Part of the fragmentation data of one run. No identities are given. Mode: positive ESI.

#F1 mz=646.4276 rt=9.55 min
133.1041 27
188.1456 24
195.0893 26
207.1383 24
221.1462 24
223.1076 32
234.1446 74
235.1690 48
242.1107 29
262.1473 31
263.1416 34
280.1506 181
281.1508 76
284.1284 28
309.1642 29
316.2378 30
337.2329 27
362.1664 34
380.2496 26
404.2337 23
474.2761 70
475.2859 40
534.2961 85
586.4113 130
587.4063 52
590.3992 27
643.4601 32
646.4281 999

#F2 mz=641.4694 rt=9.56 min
189.1255 31
207.1379 78
234.1472 535
235.1543 90
262.1422 418
263.1472 130
280.1522 999
281.1570 264
298.1611 77
322.1663 40
410.2962 54

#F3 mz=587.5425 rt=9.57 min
97.0651 57
104.1097 89
177.0903 363
184.0735 77
193.1197 114
205.1928 64
208.1548 74
219.2144 66
221.1183 56
229.1545 42
240.0966 51
255.1900 52
265.1798 49
269.1364 45
271.1425 45
277.1410 53
280.2597 49
281.1707 48
299.1289 71
369.2531 47
381.2655 58
397.2797 62
414.2941 46
529.3505 65
569.5228 41
570.4470 43
585.3409 46
587.5449 999

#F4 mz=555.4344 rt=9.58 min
150.1285 79
163.1109 34
179.0705 38
181.1231 416
197.0826 57
206.1160 45
208.1315 242
234.1116 61
236.1278 999
237.1297 177
252.1250 42
254.1368 170
446.2519 60

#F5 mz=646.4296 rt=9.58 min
161.1310 24
179.1072 30
207.1039 23
207.1364 40
216.0983 18
216.1376 21
225.1134 26
226.1202 29
234.1484 90
235.1498 56
237.0763 23
245.1145 18
260.1302 25
262.1444 68
277.2127 19
278.1376 29
279.1101 18
280.1541 87
281.1535 35
282.1583 20
285.1360 53
286.1375 24
474.2828 129
534.3026 81
586.4048 145
587.4094 61
644.4059 60
646.4261 999

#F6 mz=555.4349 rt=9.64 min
163.1110 117
175.0777 66
179.1077 138
180.1177 70
180.1422 159
181.1206 68
190.1230 150
197.0819 148
200.1114 54
206.1172 158
207.1166 61
208.1353 109
209.1335 63
218.1168 120
234.1112 606
235.1133 193
236.1268 490
237.1342 92
249.0739 67
252.1210 100
254.1373 999
255.1428 84
272.1463 81
311.2907 67
334.1239 195
386.2252 67
446.2466 216
498.3427 58

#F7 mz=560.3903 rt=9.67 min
163.1152 61
179.0692 52
181.1222 37
190.1221 156
197.0805 252
208.1336 69
213.0749 63
218.1150 59
234.1116 44
236.1286 173
237.1311 32
252.1201 62
254.1366 308
255.1401 52
303.1576 30
305.1707 121
306.1758 34
336.1401 70
386.2274 42
388.2456 248
389.2457 50
448.2648 215
449.2653 48
498.3565 35
500.3690 381
501.3692 117
558.3745 92
560.3879 999

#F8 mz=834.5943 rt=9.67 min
146.9825 85
184.0735 999
185.0750 75
224.2384 48
236.2369 298
237.2367 55
254.2485 38
264.2664 426
265.2735 82
282.2762 52
361.2731 47
462.4669 66
474.4647 150
475.4701 73
492.4755 725
493.4771 291
494.4826 35
510.4973 34
651.5294 48
772.4915 54
773.5034 34
775.5283 50
816.5802 128
817.5809 104
831.5521 31
831.6943 31
832.6027 44
834.5928 118

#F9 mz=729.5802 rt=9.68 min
184.0735 999
185.0750 34
288.1594 46
306.1694 91
324.1835 68
337.2743 136
338.2761 42
339.2878 376
340.2937 105
366.1959 65
390.2760 49
391.2879 37
542.4896 40
585.5305 37
587.5362 34
666.4825 31
667.4887 65

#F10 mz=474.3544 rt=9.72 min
111.1148 22
123.0826 29
124.0896 29
126.0988 25
133.0621 25
136.0994 26
136.9296 25
137.0761 22
151.1425 27
155.0737 27
169.0865 35
171.0594 23
173.0380 27
183.0693 40
194.1093 29
197.0789 117
219.1376 23
232.0957 27
250.0956 40
251.1213 34
253.2488 25
306.1494 24
313.2750 21
361.1879 42
362.2264 170
363.2285 78
417.2458 27
474.3540 999

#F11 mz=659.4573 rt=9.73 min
117.0914 24
184.0779 26
223.1425 68
224.1796 20
237.0690 26
269.1485 38
287.1334 23
333.1410 74
334.1204 25
335.1950 23
351.3948 20
353.2059 79
357.2584 24
390.2579 23
417.2719 39
418.2494 22
424.2693 20
435.2101 28
443.3404 22
465.3189 62
487.3069 26
547.3326 110
548.3361 24
549.3369 32
577.4545 129
599.4424 130
600.4407 35
659.4584 999

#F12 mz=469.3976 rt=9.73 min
95.0911 64
98.0653 56
109.1114 72
115.0779 56
119.0875 70
121.1001 115
136.1144 999
137.0944 158
137.1160 133
138.1455 80
150.0931 565
155.1083 453
156.1130 76
162.0955 52
164.1063 448
165.1105 121
166.1312 74
168.1023 460
182.1186 318
184.0278 58
192.1043 174
200.1281 235
210.1140 646
211.1147 66
228.1233 914
229.1205 204
379.3137 75
383.0410 83

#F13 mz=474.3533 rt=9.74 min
86.1040 43
95.0909 39
97.0718 33
109.0683 92
137.0626 84
141.0559 39
143.0801 34
167.0374 39
168.1016 29
173.0327 32
183.0627 71
195.0753 32
197.0801 81
198.1123 35
249.0662 347
250.1061 63
253.1315 30
305.1304 500
306.1293 157
309.3208 32
361.1913 530
362.2231 272
363.1950 30
363.2333 132
387.2411 36
417.2498 89
458.4637 35
474.3534 999

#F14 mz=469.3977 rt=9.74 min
108.0823 70
109.1048 281
121.1031 233
135.0993 81
136.1138 915
136.1554 103
137.0966 198
150.0911 424
151.0975 69
154.1267 70
155.1094 254
156.1074 50
164.1091 575
167.1174 92
168.1014 531
182.1174 381
183.1196 223
192.1037 209
200.1242 302
210.1117 713
211.1136 147
212.2378 62
228.1204 999
229.1274 59
230.1257 65
305.1331 69
361.1893 222
417.2591 90

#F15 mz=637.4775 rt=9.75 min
216.1386 125
223.1443 390
251.1419 122
260.1276 130
262.1863 168
269.1453 999
289.1905 264
296.1491 122
311.1558 294
317.1807 203
335.1913 512
335.2663 179
336.1947 147
353.2037 799
354.2056 182
363.2635 389
381.2703 778
382.2831 139
395.2860 172
408.2785 121
423.2920 245
441.2944 179
465.3291 736
466.3376 152
526.3460 124
577.4503 576
578.4572 168
637.4699 376

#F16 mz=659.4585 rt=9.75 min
184.0719 154
196.0624 38
219.1032 52
223.1468 58
224.1498 38
237.1151 64
255.2254 38
269.1476 63
353.2083 173
357.2504 53
364.2618 42
402.2512 38
405.1706 42
443.3286 41
456.2805 42
463.2782 40
465.3263 213
487.3207 47
493.3966 39
529.3278 47
547.3323 119
548.3322 55
577.4490 104
596.4697 42
597.4218 59
599.4279 156
600.4378 156
659.4592 999

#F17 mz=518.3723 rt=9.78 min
123.1155 35
129.0741 44
157.0848 38
177.0868 56
285.1980 48
305.1235 192
350.3829 56
361.1901 999
362.1931 253
363.1994 50
393.3145 35
404.3045 35
407.2274 39
417.2490 433
418.2561 112
427.4282 39
445.2704 33
459.3020 41
473.3175 99
474.3199 93
499.0691 35

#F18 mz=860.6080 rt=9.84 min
87.0385 76
132.1073 41
170.0623 50
184.0732 372
262.2530 630
263.1302 44
263.2566 226
389.2322 52
408.1778 44
500.4776 270
500.5579 49
517.2917 57
518.3964 46
518.4906 999
519.5039 155
520.5693 42
577.3759 53
602.5231 43
655.3779 42
680.5419 92
799.5212 44
842.6072 334
843.5979 135
843.6433 67
844.5980 61
856.7274 54
857.5847 54
858.7214 74

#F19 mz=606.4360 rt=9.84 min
149.1002 97
189.1266 110
190.1328 80
207.1384 75
217.1226 197
235.1336 124
248.1556 117
258.1469 392
276.1605 999
277.1636 331
318.1603 68
322.1657 436
323.1705 200
336.1816 490
337.1796 191
353.1530 84
364.1813 223
365.1843 150
366.1800 115
382.1912 282
416.2777 74
422.2761 83
434.2895 285
446.3282 99
494.3029 193
494.3694 83
495.3135 122
606.4319 447

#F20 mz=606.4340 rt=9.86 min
123.0467 61
137.0567 70
149.1003 88
159.1162 62
161.1475 58
177.0879 144
190.1224 156
217.1193 209
219.1293 92
235.1304 107
258.1458 600
263.1276 69
276.1587 999
277.1549 172
294.1724 116
295.1667 101
322.1667 568
323.1649 253
326.1179 72
336.1769 478
337.1752 138
364.1868 114
382.1856 105
434.2877 613
435.2938 245
494.3062 189
604.4299 81
606.4329 561

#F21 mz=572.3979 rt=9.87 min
137.0744 90
151.0785 96
163.0768 85
165.0517 100
177.0531 208
177.0871 999
193.1212 387
195.0633 95
219.1113 93
223.1315 108
239.0519 146
241.0748 117
247.1033 115
295.1138 94
295.1904 117
295.2643 84
309.1953 130
337.2393 215
359.2284 88
360.2142 82
377.2466 83
410.3800 81
427.3055 192
455.3289 86
461.3042 220
462.3105 94
569.3883 90
572.3900 313

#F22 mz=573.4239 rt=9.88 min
121.1480 65
139.0680 77
177.0872 999
178.0845 76
193.1188 195
193.1892 98
195.0626 67
197.0813 115
207.1021 107
208.1010 72
213.0763 103
213.1140 69
222.0829 62
223.0575 90
227.1247 79
239.0572 79
241.0668 238
247.1030 302
295.1829 125
297.1282 142
309.2018 133
331.2367 130
332.2308 84
337.2343 156
349.1729 111
427.2965 79
461.2999 223
573.4193 708

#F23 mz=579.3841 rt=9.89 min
102.0927 127
104.1095 71
123.1157 97
149.0935 59
167.1016 62
175.1152 70
195.0977 63
213.1654 76
228.1364 54
282.2809 58
307.2301 68
311.2906 113
319.3065 52
368.3482 221
369.3659 70
406.4481 51
465.2699 54
466.2729 59
467.2556 218
475.3665 132
497.4236 66
517.3591 50
519.3618 89
534.4285 156
535.4444 59
536.4515 53
577.3867 117
579.3840 999

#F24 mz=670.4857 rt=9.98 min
125.0019 88
182.0723 88
184.0726 999
184.1627 78
193.0504 66
195.0969 64
219.0623 64
224.1729 77
228.0847 74
231.0965 60
237.0773 71
237.1221 81
238.0744 89
246.1450 78
284.1497 146
293.1404 61
316.1723 73
336.1590 114
337.1671 64
337.3398 62
360.1795 65
372.2593 96
393.2189 67
396.2703 74
452.3442 93
470.3334 60
610.4531 116
667.4663 82

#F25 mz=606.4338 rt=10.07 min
189.1273 42
216.1375 31
217.1229 41
234.1471 34
235.1287 36
245.1163 45
258.1482 46
276.1595 346
277.1582 79
304.1525 220
305.1550 58
322.1631 999
323.1664 317
388.2828 80
389.2917 32
434.2861 315
435.2946 100
546.4104 114
606.4258 106

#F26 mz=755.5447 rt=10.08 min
146.9827 112
184.0736 999
337.2704 32
549.4881 50
571.4650 69
572.4702 39
695.4651 67
696.4564 44
697.4742 32
755.5373 61

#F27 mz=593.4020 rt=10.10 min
109.1046 36
121.0753 44
137.1329 39
157.0858 33
165.0598 36
169.0860 56
184.0714 114
195.0684 62
211.0597 130
213.0785 243
214.0793 78
215.0798 36
229.0678 121
231.0788 47
294.1335 38
369.1474 60
421.2620 39
446.3351 37
479.2628 44
480.2726 56
481.2681 190
482.2841 56
533.3737 95
533.4125 52
534.3836 82
590.6240 34
591.3856 212
593.4040 999

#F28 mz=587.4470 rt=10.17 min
177.0891 999
178.0934 91
179.1053 32
193.0481 49
193.1198 377
194.0491 40
207.1382 36
211.0597 62
237.1454 59
281.1723 74
309.2061 142
310.2050 33
337.2328 109
441.3187 139
469.3498 89

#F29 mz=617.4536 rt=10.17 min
161.1357 39
177.0886 999
193.1171 79
265.1761 131
266.1845 30
281.1707 137
282.1700 41
309.1980 153
310.2048 54
337.2332 129
345.2125 91
369.2589 31
381.2598 37
441.3289 35

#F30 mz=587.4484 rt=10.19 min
137.0617 63
137.0862 31
138.0571 40
177.0902 999
178.0913 164
179.1051 51
193.1196 340
194.1337 31
211.0623 226
212.0666 35
221.1148 45
237.1482 58
281.1721 125
299.1826 35
309.2048 92
335.2188 39
337.2357 226
441.3152 163
469.3497 30
585.5052 31

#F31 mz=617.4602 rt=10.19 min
104.1079 62
152.0806 45
177.0896 999
178.0905 169
184.0791 45
193.1227 215
221.1133 39
249.1477 57
265.1783 59
266.1839 48
281.1748 54
282.1780 64
309.2005 286
310.1934 42
337.2390 210
339.2546 41
345.2194 72
381.2572 38
441.3209 82
442.3150 60
443.3214 35
469.3405 92

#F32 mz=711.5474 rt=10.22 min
105.0707 63
125.0053 80
140.0657 70
177.1666 50
184.0724 999
185.0764 514
186.0743 129
228.0995 66
246.1087 50
251.1032 61
308.1490 74
310.1283 73
337.2723 150
338.1135 61
356.1348 74
364.2184 63
368.1903 93
373.2031 64
382.2159 48
410.2600 69
497.3222 55
498.3417 75
610.4828 47
707.5933 59
709.5754 43

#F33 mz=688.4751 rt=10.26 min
184.0734 54
191.1371 21
205.0820 51
217.1359 38
230.1175 27
234.1460 91
243.0824 23
251.0918 139
252.1594 34
253.1009 29
262.1437 32
269.1061 25
277.1545 24
280.1525 29
291.1367 33
306.1445 22
308.1441 107
309.1570 28
310.1608 22
363.1417 24
366.2273 27
516.3210 100
516.3605 46
574.4025 29
576.3533 66
628.4525 106
686.4542 120
688.4709 999

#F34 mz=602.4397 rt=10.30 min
107.0650 46
123.0413 46
151.0958 62
175.0600 53
188.1092 42
189.0540 55
192.1417 50
193.1430 55
225.0733 48
227.0880 241
249.0766 64
269.0939 53
299.1833 51
314.1660 42
376.1772 77
378.1914 135
379.1930 59
400.2694 66
403.2671 63
435.2511 46
488.3142 207
489.2927 72
489.3444 55
490.3167 203
491.3190 121
492.3915 58
600.4211 298
602.4347 999

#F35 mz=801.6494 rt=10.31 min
149.0958 39
184.0756 999
185.0781 31
185.1064 37
186.0892 36
195.1592 57
217.1756 44
221.1161 32
251.1868 41
361.2695 48
387.2941 53
416.2871 43
503.3332 30
605.5718 37
679.3744 41
725.5189 36
735.5369 31
760.4529 32
760.5168 41
797.5390 31
797.6230 122
798.5402 62
798.6332 165
799.5409 67
799.6321 190
801.6572 48

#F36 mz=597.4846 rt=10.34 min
127.0354 62
178.1237 68
190.1194 350
193.0919 58
193.1428 53
206.1160 60
208.1763 56
216.0992 50
218.1217 112
219.1326 66
220.0922 88
236.1236 97
258.1033 56
262.1068 135
263.1144 62
264.1224 999
265.1281 188
281.1263 104
282.1340 149
297.2808 85
314.1768 53
336.1729 62
338.1913 119
358.1670 50
448.2933 60
530.4020 54
555.3041 50
595.4977 66

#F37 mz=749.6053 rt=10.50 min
111.0812 30
119.0880 34
120.9681 41
129.0549 45
164.0112 49
179.1895 34
184.0735 999
185.0764 158
267.2820 32
339.2823 41
341.3020 53
359.2590 76
361.2724 300
362.2737 61
387.2980 52
390.2720 36
447.3058 31
605.5455 266
606.5504 177
607.5508 62
609.5295 36
611.5466 34
703.4691 47
746.5101 39
746.5987 42
747.5209 58
747.6138 78

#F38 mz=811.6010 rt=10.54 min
86.1035 80
146.9816 195
165.0869 50
184.0736 999
216.1516 63
236.1417 68
264.2710 68
335.2365 51
339.2905 59
474.3625 66
604.5339 53
625.5340 74
627.5248 128
628.5381 55
669.6268 47
672.6249 58
723.5341 56
748.5092 74
749.5273 91
750.5056 197
751.5081 110
752.5260 45
780.5597 56
807.5708 120
808.5864 659
809.5187 59
809.5887 475
811.6008 338

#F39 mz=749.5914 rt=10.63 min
104.1121 62
125.0083 53
129.0597 48
133.1075 32
137.1008 31
145.1022 36
184.0750 999
185.0780 115
186.0764 43
203.1811 46
359.2540 38
361.2747 298
362.2830 50
363.2875 75
388.2559 35
390.2747 44
484.2794 34
605.5536 225
605.6268 37
606.5540 85
607.5550 69
611.5478 36
657.5312 35
707.5034 38
709.5135 32
746.5989 55
747.6275 35

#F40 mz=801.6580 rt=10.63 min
143.0910 36
184.0744 999
185.0727 114
387.2956 38
480.2331 31
601.5298 32
747.4747 31
759.5344 59
797.6443 30
799.6646 30

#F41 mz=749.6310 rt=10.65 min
119.0878 68
125.0588 31
164.0109 40
184.0756 999
185.0778 50
305.2812 33
307.3075 40
330.2768 32
361.2760 175
387.3159 33
604.5405 34
605.5472 163
606.5533 111

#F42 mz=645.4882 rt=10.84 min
105.0747 58
177.0894 999
178.0876 130
180.1136 49
193.1200 162
237.1426 106
249.1467 115
251.1669 48
253.1051 51
265.1777 251
286.1279 64
305.1675 41
309.2001 191
321.2393 47
337.2357 155
338.2393 135
353.2570 46
378.2222 39
381.2492 57
400.2840 49
425.3262 101
426.3360 42
463.2968 51
469.3382 70
497.3805 44
588.4504 47
597.5629 45

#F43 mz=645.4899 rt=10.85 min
95.1239 70
123.0454 53
177.0908 999
178.0936 275
193.1185 512
209.1518 61
216.1402 67
226.1192 48
237.1514 90
265.1774 387
265.2226 84
266.2034 74
285.3158 58
286.1364 50
297.1309 56
309.2038 469
310.1974 90
336.2177 50
336.9698 56
337.2345 405
397.2977 106
409.3009 137
451.2177 52
463.3028 64
469.3372 143
585.4936 50
643.5081 120
643.5554 63

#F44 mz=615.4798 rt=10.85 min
150.0786 32
177.0897 999
178.0923 113
191.0977 34
193.1199 318
194.1212 43
237.1378 38
249.1395 51
250.1743 37
283.2642 31
309.2029 137
337.2344 296
469.3486 116
469.4171 43
470.3384 49
497.3904 55
498.3903 95

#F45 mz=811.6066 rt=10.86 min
146.9832 107
184.0726 999
207.9988 44
339.2878 34
362.1772 33
380.1678 55
436.2351 33
625.5137 93
626.5140 40
627.5324 114
672.5184 31
749.5070 94
751.5297 85
752.5175 61
769.5219 35
795.5885 32
808.5812 68
809.5776 36
811.6099 61

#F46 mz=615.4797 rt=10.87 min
123.0798 32
177.0885 999
178.0906 91
193.1207 373
194.1237 32
209.1486 46
309.2023 118
310.2046 78
337.2325 297
338.2355 42
469.3484 129
470.3509 64
497.3831 45

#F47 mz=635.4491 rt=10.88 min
151.0690 41
223.0705 39
243.0922 52
333.2006 59
409.1854 60
421.3303 44
521.2885 55
522.2949 54
523.3226 241
579.4761 43
599.4969 45
630.6254 74
633.4377 328
635.4457 999

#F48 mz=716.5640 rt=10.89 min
121.1043 76
184.0741 999
186.0779 64
252.2661 171
264.2672 429
283.2807 48
311.2574 61
325.1665 68
339.1737 47
339.2848 49
353.1912 47
370.7052 58
421.2843 74
461.2630 61
518.4809 55
519.3821 54
519.5099 66
536.4964 142
537.5115 52
577.3874 111
600.2999 51
659.4393 51
698.5508 144
699.5577 79

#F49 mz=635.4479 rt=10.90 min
168.0782 33
184.0719 42
196.0696 31
219.0983 39
241.0684 29
255.1776 31
266.2990 27
268.2894 64
349.1634 59
363.1486 46
522.3217 79
523.3201 299
523.3845 27
575.4824 41
633.4354 155
633.5930 33
635.4471 999

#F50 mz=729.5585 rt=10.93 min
97.0668 59
125.0008 88
135.1119 70
146.9829 110
175.1482 75
184.0741 999
185.0949 82
209.0837 103
290.1426 65
292.2928 59
304.2709 59
307.2928 80
336.1390 125
337.2740 147
339.2832 335
340.2981 129
363.2764 138
391.2798 59
438.2897 65
483.2921 67
523.4625 106
544.5211 59
590.5478 78
619.3968 70
621.3831 67
668.5053 62
669.4301 103
669.4756 92

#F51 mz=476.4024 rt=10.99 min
131.0861 57
137.0609 174
139.0703 107
151.0774 531
153.0970 51
161.0679 89
165.0546 230
165.0919 145
167.0700 999
168.0741 54
176.0929 64
177.0891 78
179.0687 188
179.1066 119
181.0782 46
189.0876 77
190.0943 60
193.0872 246
203.1035 112
204.1019 51
205.1303 50
207.0998 181
221.1152 187
235.1280 112
249.1432 61
349.1960 50
413.3308 83
431.3433 253

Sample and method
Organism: Homo sapiens
MS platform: maXis
Material: sputum
Clinical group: cystic fibrosis
Extract: ethyl acetate and methanol
Method: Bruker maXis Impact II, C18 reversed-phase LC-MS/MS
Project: Longitudinal CF Sputum Samples
Tags: Cystic Fibrosis
